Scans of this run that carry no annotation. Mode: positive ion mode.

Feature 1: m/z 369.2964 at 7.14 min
++++ above 50% of base peak at m/z 369.2968.
++ 5-20% at m/z 81.0679,111.1135,121.1024,123.1169,125.0955,135.1167,147.1109,165.1600,175.1518,194.1980,231.2149,275.2770.
+ below 5% at m/z 120.0806,149.0016,215.1741,239.0584,259.2447,283.2527,329.2530,350.3641,365.4459.

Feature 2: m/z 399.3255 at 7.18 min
++++ above 50% of base peak at m/z 399.3276.
+++ 20-50% at m/z 95.0875,109.0991,134.1058,159.1165,164.1638,173.1275,215.1818,221.2316,397.2460.
++ 5-20% at m/z 81.0690,93.0692,105.0680,107.0911,111.1166,115.0763,122.1083,131.0919,337.2622,340.3018,379.1249,381.3262.

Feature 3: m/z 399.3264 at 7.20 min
++++ above 50% of base peak at m/z 399.3282.
++ 5-20% at m/z 80.9516,81.0692,83.0843,95.0026,100.0859,109.1008,111.1169,124.0743,138.1470,161.1364,173.0949,173.1263,179.1124,189.1227,231.2111,323.2886,324.2967,361.2401,364.3290,381.3267,397.3715.

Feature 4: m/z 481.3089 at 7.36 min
++++ above 50% of base peak at m/z 283.2635,481.3081.
++ 5-20% at m/z 89.0595,133.0852,177.1106,284.2652.
+ below 5% at m/z 85.1020,87.0435,109.1049,115.0760,123.1178,155.1038,171.1386,199.1744,210.1217,221.1393,239.2387,240.2438,285.2698,321.2809,470.3178,479.3309.

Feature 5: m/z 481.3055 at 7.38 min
++++ above 50% of base peak at m/z 283.2634,481.3061.
++ 5-20% at m/z 89.0589,284.2694.
+ below 5% at m/z 81.0701,109.1001,117.0695,133.0874,147.1174,166.0736,171.1350,177.1129,239.0527,239.2475,313.2751,331.2330,351.6945,377.2245,446.0101,478.7969,479.3091,479.3388.

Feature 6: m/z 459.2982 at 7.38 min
++++ above 50% of base peak at m/z 283.2632,459.2933.
+++ 20-50% at m/z 89.0580,133.0842,284.2682.
++ 5-20% at m/z 177.1106,239.2385,310.3099.
+ below 5% at m/z 87.0444,98.9833,123.1128,127.1499,165.0884,199.1466,199.1681,221.1350,285.2603,307.7248,361.3405,434.2865,456.2545,457.2696.

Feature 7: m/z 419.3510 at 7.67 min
++++ above 50% of base peak at m/z 137.0594,177.0902.
+++ 20-50% at m/z 191.1049,400.3346,401.3372,419.3480.
++ 5-20% at m/z 136.0546,138.0649,149.0965,152.0762,163.0738,178.0930,192.1145,205.1259,390.3297,402.3398,417.2495,417.2993,417.3370.
+ below 5% at m/z 113.1344,137.1292,333.2742.

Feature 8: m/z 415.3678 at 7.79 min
++++ above 50% of base peak at m/z 151.0744.
+++ 20-50% at m/z 191.1062,309.2804.
++ 5-20% at m/z 81.0672,119.0826,147.1242,150.0516,151.1050,152.0808,165.0933,177.1018,192.1055,221.1371.
+ below 5% at m/z 85.0955,137.1337,162.0986,179.1051,199.1436,218.1075,219.1707,297.2772,310.2869.

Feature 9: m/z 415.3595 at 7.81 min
++++ above 50% of base peak at m/z 151.0753.
+++ 20-50% at m/z 191.1071.
++ 5-20% at m/z 152.0799,177.0912,205.1229,415.3566.
+ below 5% at m/z 85.0994,97.1000,111.1210,123.0800,125.1324,165.0880,190.0941.

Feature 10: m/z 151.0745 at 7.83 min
++++ above 50% of base peak at m/z 151.0766.
++ 5-20% at m/z 81.0771,123.0829.

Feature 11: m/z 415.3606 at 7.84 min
++++ above 50% of base peak at m/z 151.0752.
+++ 20-50% at m/z 152.0790.
++ 5-20% at m/z 123.0829,177.0898,183.1762,191.1060,205.1213,239.2378,309.2769.
+ below 5% at m/z 83.0840,163.1479,165.0886,190.1730,252.2808,275.2646,288.2780,329.1556,338.3395,354.0392,373.3421,413.2714,413.3694.

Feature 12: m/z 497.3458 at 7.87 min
++++ above 50% of base peak at m/z 311.2946,497.3469.
++ 5-20% at m/z 89.0596,133.0869,177.1139,312.2970,494.5689,495.3331.
+ below 5% at m/z 85.1021,87.0443,95.0843,123.1190,123.9818,175.0975,199.1219,265.1684,267.2628,319.0343,478.3859,494.3134,495.5705,495.8159.

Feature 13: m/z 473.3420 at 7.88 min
++++ above 50% of base peak at m/z 133.0853,311.2947.
+++ 20-50% at m/z 89.0607,177.1115,312.2992,471.3201.
++ 5-20% at m/z 87.0420,117.0811,143.1035,171.1365,175.0988,177.1629,199.1258,199.1738,227.1987,245.2059,278.7391,309.1890,312.2546,437.3192,470.3576,471.3625.

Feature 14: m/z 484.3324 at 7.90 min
++++ above 50% of base peak at m/z 311.2928.
+++ 20-50% at m/z 312.3022.
++ 5-20% at m/z 109.1017,139.1152,166.0900,173.1564,313.3007,481.5561.
+ below 5% at m/z 83.0832,89.0576,109.0890,144.0787,153.1641,167.0954,175.1255,188.0799,214.1574,267.2716,319.1310,363.3317,481.2575,482.5169.

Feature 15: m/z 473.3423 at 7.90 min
++++ above 50% of base peak at m/z 311.2948.
+++ 20-50% at m/z 89.0589,133.0847,312.2969.
++ 5-20% at m/z 177.1123,221.1383.
+ below 5% at m/z 102.0672,137.1117,168.1104,175.1326,267.2686,291.3054,471.3255,473.3425.

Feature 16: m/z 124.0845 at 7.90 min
++++ above 50% of base peak at m/z 124.0863.
++ 5-20% at m/z 83.0609.
+ below 5% at m/z 107.0599.

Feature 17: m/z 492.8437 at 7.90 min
++++ above 50% of base peak at m/z 311.2947.
+++ 20-50% at m/z 89.0601.
++ 5-20% at m/z 133.0847,177.1115,312.2973.
+ below 5% at m/z 80.0528,87.0428,91.0653,117.0890,143.1102,221.1391,267.2687,297.2766,313.2999,327.2081.

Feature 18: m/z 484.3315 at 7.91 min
++++ above 50% of base peak at m/z 311.2951.
+++ 20-50% at m/z 312.3009.
++ 5-20% at m/z 89.0593,133.0871,267.2679.
+ below 5% at m/z 81.0698,83.0841,85.0995,95.0844,97.0997,115.1141,166.0903,177.1116,210.1178,268.2783,313.3068,343.2485,351.6987,482.3481.

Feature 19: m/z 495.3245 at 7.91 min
++++ above 50% of base peak at m/z 311.2949,495.3236.
++ 5-20% at m/z 89.0595,133.0865,177.1140,221.1384,312.3014.
+ below 5% at m/z 81.0687,87.0429,88.0466,134.0798,151.1495,168.1065,173.1594,210.1144,219.1221,243.1526,310.7540,327.2022,441.2777,492.3109,493.3428.

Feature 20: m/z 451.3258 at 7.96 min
++++ above 50% of base peak at m/z 311.2923.
+++ 20-50% at m/z 102.0673,133.0853,312.2962.
++ 5-20% at m/z 89.0606,98.9856,113.1266,123.1136,131.0719,135.1159,146.8205,177.1194,184.1469,267.1703,267.2717,273.1878,353.2218,432.3947,435.1671,448.2727,449.3294,449.3671.

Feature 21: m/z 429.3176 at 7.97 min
++++ above 50% of base peak at m/z 89.0605,311.2921.
+++ 20-50% at m/z 87.0434.
++ 5-20% at m/z 81.0717,106.0720,109.1027,123.1096,127.1134,133.0828,137.1331,148.0786,167.0699,176.1087,177.1156,268.2858,312.2971,327.2033,373.3775,376.1151,412.3518,427.3128,427.3487.

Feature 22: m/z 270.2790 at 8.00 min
++++ above 50% of base peak at m/z 270.2803.
++ 5-20% at m/z 85.0654,226.2226.
+ below 5% at m/z 147.1123,207.2082.

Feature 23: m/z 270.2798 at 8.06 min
++++ above 50% of base peak at m/z 270.2783.
++ 5-20% at m/z 95.0840.

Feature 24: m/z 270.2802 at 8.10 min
++++ above 50% of base peak at m/z 270.2803.
+ below 5% at m/z 85.0999,129.0903,189.0804,224.2413,252.2738,268.2536.

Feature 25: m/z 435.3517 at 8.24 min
++++ above 50% of base peak at m/z 98.9839.
++ 5-20% at m/z 116.9954,141.1298,228.9970,311.2977,433.3088.
+ below 5% at m/z 81.0470,97.0975,110.1048,128.1101,133.1007,157.1290,177.1691,191.0288,192.1106,267.1157,283.2722,297.2029,358.3590,417.3602,433.2534,433.3470.

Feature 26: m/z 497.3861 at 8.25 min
++++ above 50% of base peak at m/z 494.5678,495.5667.
+++ 20-50% at m/z 494.3523.
++ 5-20% at m/z 95.0819,119.0842,144.0753,145.1035,171.1411,175.0956,177.1127,186.0443,191.1790,199.1738,224.2455,227.1941,227.2083,317.3179,318.3371,376.7687,437.3562,477.3925,495.3625.

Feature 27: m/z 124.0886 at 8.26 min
++++ above 50% of base peak at m/z 124.0861.
+ below 5% at m/z 84.0435,107.0615.

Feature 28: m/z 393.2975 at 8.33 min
++++ above 50% of base peak at m/z 393.3000.
+++ 20-50% at m/z 149.0233.
++ 5-20% at m/z 109.0989,167.0319,391.3105.
+ below 5% at m/z 85.0658,113.1312,135.1200,141.0521,150.0277,151.0294,157.1040,161.0430,163.0995,185.0997,195.1253,207.2068,219.1153,233.1504,245.1447,249.1608,251.2571.

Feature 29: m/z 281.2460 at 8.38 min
++++ above 50% of base peak at m/z 81.0697,84.0815,152.1508,165.1656.
+++ 20-50% at m/z 83.0851,109.0956,111.1144,115.0735,137.1315,139.1138,193.1610,198.2010,219.1997,221.1873,252.2553,262.2254,266.2762.

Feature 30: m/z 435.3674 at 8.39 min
++++ above 50% of base peak at m/z 98.9841.
+++ 20-50% at m/z 116.9941.
++ 5-20% at m/z 98.9605,189.1011,267.1687,433.2928,433.3737.
+ below 5% at m/z 93.0714,118.9202,131.0825,161.1337,163.0701,177.1119,177.1299,191.1040,217.1197,229.0100,268.1710,312.9486,315.3021,418.3337,432.3550.

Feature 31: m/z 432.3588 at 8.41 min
++++ above 50% of base peak at m/z 191.1062,432.3615.
+++ 20-50% at m/z 98.9844,151.0768,164.0832.
++ 5-20% at m/z 109.1025,117.0928,137.1326,152.0851,165.0938,173.0950,189.0909,192.1112,201.0912,414.3451,415.3588.
+ below 5% at m/z 81.0691,96.0884,123.1175,158.8659,163.1087,177.0890.

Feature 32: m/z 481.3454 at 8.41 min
++++ above 50% of base peak at m/z 481.3497.
+++ 20-50% at m/z 479.3697.
++ 5-20% at m/z 85.1000,87.0420,89.0567,128.1538,137.1347,153.0487,165.0874,177.0925,178.0845,209.1568,217.1945,251.2746,265.1790,304.2264,310.1175,321.2612,336.2929,410.1800,419.3503,478.3138.

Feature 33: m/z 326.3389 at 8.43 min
++++ above 50% of base peak at m/z 326.3427.
++ 5-20% at m/z 284.2940.
+ below 5% at m/z 97.0986,209.1797,234.0180,242.1624,270.3183,284.2336,284.2634,285.2954,294.7010,306.2170.

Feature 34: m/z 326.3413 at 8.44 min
++++ above 50% of base peak at m/z 326.3433.
++ 5-20% at m/z 284.2960,285.2859.
+ below 5% at m/z 81.0641,119.0874,163.1514,170.1540,182.0669,186.2231,282.2963,282.8974,289.1893,309.0848.

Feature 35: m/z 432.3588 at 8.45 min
++++ above 50% of base peak at m/z 98.9847,191.1060,432.3578.
+++ 20-50% at m/z 164.0840.
++ 5-20% at m/z 81.0698,97.0987,151.0782,152.0846,165.0926,192.1072,198.0219,255.2089,325.3045,328.2732,404.3270,414.3505,430.3094,430.3816.
+ below 5% at m/z 189.0871,227.1775,267.1744,294.1832.

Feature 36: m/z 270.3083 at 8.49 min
++++ above 50% of base peak at m/z 95.0864,135.1145.
+++ 20-50% at m/z 148.0860,173.0648,235.1334,250.3111,252.2064.

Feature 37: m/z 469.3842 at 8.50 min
++++ above 50% of base peak at m/z 469.3895.
+++ 20-50% at m/z 467.3353.
++ 5-20% at m/z 466.5359,467.5016,467.5415.
+ below 5% at m/z 87.0447,135.1126,179.1773,189.0718,278.9981,288.0600,311.2926,313.2951,337.1555,409.2891,427.3015,450.3270,450.4534,453.0760,453.6555,466.4587,467.2418.

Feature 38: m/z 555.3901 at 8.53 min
++++ above 50% of base peak at m/z 555.3882.
+ below 5% at m/z 89.0574,107.0845,119.0846,133.0995,137.1329,153.1202,159.1197,171.1193,173.1338,173.1546,199.1531,209.1536,219.2127,273.1785,309.2750,331.2612,535.4670,537.4319,541.4487,552.4648,553.4151.

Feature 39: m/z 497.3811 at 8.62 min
++++ above 50% of base peak at m/z 494.5642,497.3802.
+++ 20-50% at m/z 495.5695.
++ 5-20% at m/z 98.9827,220.1650,221.1733.
+ below 5% at m/z 93.0691,97.1000,113.1366,163.1449,175.1449,179.1839,221.2254,237.2659,273.2183,278.0355,279.0334,283.2865,321.3212,327.2218,358.7548,494.0552.

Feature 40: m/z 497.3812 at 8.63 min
++++ above 50% of base peak at m/z 494.5663,497.3800.
+++ 20-50% at m/z 495.5724.
++ 5-20% at m/z 83.0833,98.9853,153.0064,173.0250,495.5271.
+ below 5% at m/z 85.1009,123.1172,124.1172,149.1325,160.9722,175.1065,190.1245,240.0667,241.0653,251.0516,267.1725,277.0320,319.3372,494.8508.

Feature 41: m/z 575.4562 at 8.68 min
++++ above 50% of base peak at m/z 199.1693,227.2014.
+++ 20-50% at m/z 557.4562,559.4731.
++ 5-20% at m/z 81.0696,121.0997,125.0952,135.1133,155.1052,200.1734,228.2053,255.2263,279.2272,321.2784,339.3264,403.3501,405.3740,419.3864,435.3479,461.3622,558.4621,560.4727.

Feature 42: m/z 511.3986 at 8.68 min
++++ above 50% of base peak at m/z 511.3985.
+++ 20-50% at m/z 508.5454.
++ 5-20% at m/z 509.5511.
+ below 5% at m/z 89.0579,149.0929,149.1328,191.1772,198.1896,227.2008,228.2061,236.2450,237.2386,255.2387,256.2625,257.2753,279.2345,359.8425,369.3553,435.3510,490.2800,509.2655,509.3709.

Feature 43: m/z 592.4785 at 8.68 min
++++ above 50% of base peak at m/z 199.1678,227.2009,592.4791.
++ 5-20% at m/z 115.1117,117.0876,175.1310,200.1732,228.2028,255.2294,310.3100,311.2950.
+ below 5% at m/z 87.0431,89.0584,99.0757,171.1384,173.1516,229.2046,277.2114,293.2102,340.3272,575.4440,577.4655.

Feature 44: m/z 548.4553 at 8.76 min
++++ above 50% of base peak at m/z 117.0919,175.1323,199.1685,227.1991.
+++ 20-50% at m/z 171.1392,176.1367,200.1717,228.2028,233.1757,255.2343,311.2906,546.4891,548.4536.
++ 5-20% at m/z 89.0621,137.1127,146.1112,223.1180,291.2044,545.3599,545.4859,546.3663,546.4534.

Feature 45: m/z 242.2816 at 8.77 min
++++ above 50% of base peak at m/z 242.2849.
+ below 5% at m/z 187.1469,197.0975,226.8932,240.2309.

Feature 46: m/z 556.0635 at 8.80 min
++++ above 50% of base peak at m/z 553.4074,554.4104.
++ 5-20% at m/z 117.0901,175.1336,186.1263,227.1996,244.1655.
+ below 5% at m/z 87.0444,87.0821,109.1001,123.1173,125.0708,135.1214,147.1019,175.1096,228.2030,277.2839,279.1927,287.0418,291.2227,350.2564,373.1754.

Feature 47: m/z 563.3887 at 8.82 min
++++ above 50% of base peak at m/z 560.4776,561.4838.
+++ 20-50% at m/z 282.2801,543.4811,561.3233.
++ 5-20% at m/z 81.0709,173.1322,175.1303,186.1240,211.1570,237.2221,245.1746,257.2240,279.2237,310.3074,418.3842,525.4675,545.4855,546.4904,547.4754,560.4023,561.3751.

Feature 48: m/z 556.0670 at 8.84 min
++++ above 50% of base peak at m/z 81.0296,117.0917,124.0870,186.1210,273.1914,553.4099.
+++ 20-50% at m/z 89.0605,95.0900,103.0777,107.0837,109.0979,133.0856,146.1111,157.1044,175.1390,217.2054,279.2362,338.2470,355.2539,379.2937,407.3268,554.4210.

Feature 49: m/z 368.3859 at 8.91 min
++++ above 50% of base peak at m/z 368.3897.
++ 5-20% at m/z 123.1231,144.1320,282.2682,366.3761.
+ below 5% at m/z 143.0881,205.1507.

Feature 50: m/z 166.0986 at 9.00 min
++++ above 50% of base peak at m/z 124.0860,166.0962.
++ 5-20% at m/z 125.0925,148.0893,164.1442.
+ below 5% at m/z 84.0430,125.0716.

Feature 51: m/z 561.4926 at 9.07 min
++++ above 50% of base peak at m/z 282.2785,310.3103.
+++ 20-50% at m/z 561.4863.
++ 5-20% at m/z 124.0858,281.2949,283.2817,299.3035,309.3304,311.3128,327.3403,543.4750,558.3729,558.8702,559.3755,559.4714.
+ below 5% at m/z 121.1003,125.0961,135.1132,227.2035,329.2593,463.3899,559.5241.

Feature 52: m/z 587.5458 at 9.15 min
++++ above 50% of base peak at m/z 587.5466.
+++ 20-50% at m/z 117.0897,175.1320.
++ 5-20% at m/z 99.0829,101.0771,137.1062,204.1511,233.1728,284.2654,291.2100,391.3622,469.8489,487.3261,584.4068,584.4741,585.4689.
+ below 5% at m/z 133.0975,166.1254,215.1761,306.2018,585.2828,585.3790.

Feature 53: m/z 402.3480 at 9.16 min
++++ above 50% of base peak at m/z 402.3485.
+++ 20-50% at m/z 137.0593.
++ 5-20% at m/z 138.0611,150.0663,164.0779,177.0905,400.3672.
+ below 5% at m/z 85.1002,95.0822,125.0581,136.0494,136.1220,144.0832,150.0947,159.0806,163.0813,177.9987,178.0965,191.1076,192.1086,262.1800,341.1772.

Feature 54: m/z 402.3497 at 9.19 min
++++ above 50% of base peak at m/z 402.3490.
+++ 20-50% at m/z 137.0591,177.0898.
++ 5-20% at m/z 136.0514,138.0650,150.0643,163.0736,178.0974.
+ below 5% at m/z 116.0542,146.0665,149.0970,159.0759,176.0855,191.1080,270.1691,307.3606,360.1100,364.1478,373.3009,400.2375,400.3192,400.3744.

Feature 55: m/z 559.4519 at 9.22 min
++++ above 50% of base peak at m/z 227.2017.
++ 5-20% at m/z 89.0590,124.0855,171.1369,199.1664,228.2031,255.2280,283.2672.
+ below 5% at m/z 101.0679,130.0602,133.0885,172.1434,187.1866,229.2036,310.3165,382.3609,502.9319,538.5158,541.4624,542.4919,556.5730,557.3843.

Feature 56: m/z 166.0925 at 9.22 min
++++ above 50% of base peak at m/z 124.0864,166.0963.
++ 5-20% at m/z 84.0433,125.0699.
+ below 5% at m/z 122.0878,124.0570,125.0910.

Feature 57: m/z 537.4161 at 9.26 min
++++ above 50% of base peak at m/z 537.4132.
++ 5-20% at m/z 101.0702,282.2807,283.2805,470.8889.
+ below 5% at m/z 102.0744,140.0827,177.1723,199.1320,250.2475,252.0428,266.2473,281.3015,283.2380,299.3112,356.0691,371.1026,490.4699,503.3042,519.5168,534.4224,535.4832.

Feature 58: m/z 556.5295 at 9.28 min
++++ above 50% of base peak at m/z 538.5215,556.5323.
+++ 20-50% at m/z 252.2717,270.2806.
++ 5-20% at m/z 87.0417,124.0844,128.1474,158.9737,161.1303,163.1482,226.1121,227.1991,268.2710,282.2784,288.2915,312.2911,372.0698,387.1861,520.5109,539.5214,554.4321,554.5150.

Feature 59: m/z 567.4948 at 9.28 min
++++ above 50% of base peak at m/z 282.2781,310.3101,565.5656.
+++ 20-50% at m/z 311.3146,567.4950.
++ 5-20% at m/z 130.0901,157.1228,257.1338,281.2892,283.2844,299.3024,309.3230,310.1862,327.3339,339.3386,565.4603.
+ below 5% at m/z 215.1437,281.2606,282.1988,283.8020,311.2814,565.4353.

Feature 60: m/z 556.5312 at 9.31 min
++++ above 50% of base peak at m/z 538.5161,556.5367.
+++ 20-50% at m/z 124.0887,270.2822,520.5214,554.4171.
++ 5-20% at m/z 86.1038,111.1182,123.0944,137.1042,158.9773,252.2686,255.2276,275.0239,327.1910,492.4727,513.0440,521.5178,538.4698,539.5228,553.2975,554.5339.

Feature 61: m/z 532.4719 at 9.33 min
++++ above 50% of base peak at m/z 532.4764.
++ 5-20% at m/z 101.0705,102.0615,117.0930,137.1242,145.1014,175.1436,179.1837,193.1611,198.9066,199.1503,211.9805,225.0524,275.0463,284.2695,371.2500,452.3836,528.3199,529.3258,530.3477.

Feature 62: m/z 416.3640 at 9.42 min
++++ above 50% of base peak at m/z 151.0747,416.3636.
+++ 20-50% at m/z 191.1052.
++ 5-20% at m/z 150.0665,152.0799,164.0804,177.0888,205.1254.
+ below 5% at m/z 122.0760,123.0780,129.0692,135.0827,135.1151,147.1180,163.0708,163.1121,165.0920,178.0892,193.1114,206.1225,387.3264,414.4013.

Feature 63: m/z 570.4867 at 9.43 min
++++ above 50% of base peak at m/z 570.4900.
+++ 20-50% at m/z 264.2696,438.3474.
++ 5-20% at m/z 91.0539,133.0895,151.1103,195.0508,221.1335,222.1523,227.1983,250.2489,252.2633,253.2652,265.2799,282.2873,311.3092,327.2023,349.2301,389.3782,439.3470,550.5343,551.5211.

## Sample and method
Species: Homo sapiens
Instrument: maXis impact HD
Method: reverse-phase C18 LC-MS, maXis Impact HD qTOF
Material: stool (fecal swab)
Extract: 90% ethanol-water
Project: American Gut Phase 1 - Metabolomics
Accession: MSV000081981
